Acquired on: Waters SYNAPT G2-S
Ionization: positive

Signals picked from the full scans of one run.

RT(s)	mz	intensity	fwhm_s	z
616	409.251	5.5e2	4	-
616	232.206	3.9e2	40	-
616	273.231	3.6e2	14	-
617	117.999	7.0e2	7	-
617	255.221	4.8e2	39	-
617	80.981	4.1e2	37	-
617	413.058	3.5e2	25	-
617	344.322	3.4e2	11	-
619	111.090	6.7e2	13	-
619	251.028	6.3e2	33	-
619	339.751	4.1e2	56	-
619	114.109	3.8e2	21	-
619	126.100	3.6e2	5	-
619	270.244	3.4e2	12	-
619	326.181	6.7e2	7	-
619	256.674	5.5e2	27	-
619	131.050	5.4e2	76	-
619	321.136	4.8e2	48	-
619	427.258	4.7e2	37	-
619	325.131	4.4e2	43	-
619	333.234	4.3e2	23	-
619	359.310	4.1e2	37	-
619	299.245	3.8e2	25	-
619	177.071	3.5e2	44	-
619	406.799	3.4e2	15	-
619	348.754	3.3e2	13	-
621	307.157	5.4e2	12	-
621	360.772	4.8e2	12	-
621	312.727	4.4e2	18	-
621	313.029	4.1e2	17	-
623	427.059	4.8e2	32	-
623	185.172	4.4e2	48	-
623	224.210	4.4e2	21	-
623	382.790	4.0e2	12	-
625	406.231	6.5e2	48	-
625	323.691	6.4e2	20	-
625	244.723	5.0e2	12	-
626	311.715	5.1e2	32	-
626	118.995	3.7e2	21	-
626	251.698	3.4e2	14	-
626	240.211	3.2e2	15	-
628	363.761	5.2e2	23	-
628	237.225	4.1e2	14	-
628	279.248	3.7e2	16	-
628	324.163	3.3e2	16	-
630	193.684	5.0e2	36	-
630	300.216	5.0e2	15	-
630	320.722	4.4e2	12	-
630	427.262	4.3e2	26	-
630	323.169	7.1e2	9	-
630	384.222	4.4e2	54	-
630	384.270	3.9e2	22	-
630	300.767	3.7e2	7	-
630	278.756	3.6e2	12	-
631	213.091	6.6e2	15	-
631	215.204	6.5e2	33	-
631	348.181	4.8e2	44	-
631	178.055	4.5e2	16	-
631	120.009	4.5e2	27	-
631	249.178	4.2e2	25	-
631	230.177	4.1e2	17	-
631	248.172	3.5e2	31	-
632	269.686	4.9e2	32	-
632	354.753	4.0e2	26	-
632	342.193	3.7e2	30	-
632	481.294	3.6e2	32	-
632	212.181	3.4e2	30	-
632	390.208	3.2e2	27	-
635	282.145	6.7e2	18	-
635	258.189	4.4e2	22	-
637	245.729	6.6e2	28	-
637	287.760	6.2e2	20	-
637	308.155	5.6e2	19	-
637	266.241	5.4e2	21	-
637	341.303	4.2e2	13	-
639	385.279	5.9e2	17	-
639	368.222	5.9e2	19	-
639	311.221	5.5e2	50	-
639	334.242	5.5e2	18	-
639	342.246	4.5e2	23	-
639	305.715	4.0e2	15	-
639	188.129	3.2e2	36	-
641	291.212	6.3e2	26	-
641	299.222	5.9e2	43	-
641	280.264	4.2e2	20	-
641	420.248	4.0e2	20	-
641	260.676	3.4e2	43	-
642	384.785	7.3e2	17	-
642	132.016	6.4e2	20	-
642	267.249	6.0e2	36	-
642	177.071	4.5e2	16	-
642	355.762	4.5e2	14	-
642	237.048	4.5e2	20	-
642	361.178	3.9e2	16	-
642	142.132	3.7e2	27	-
642	282.197	3.6e2	21	-
642	313.026	3.6e2	15	-
644	202.084	7.3e2	91	-
644	494.326	6.1e2	57	-
644	348.753	5.7e2	27	-
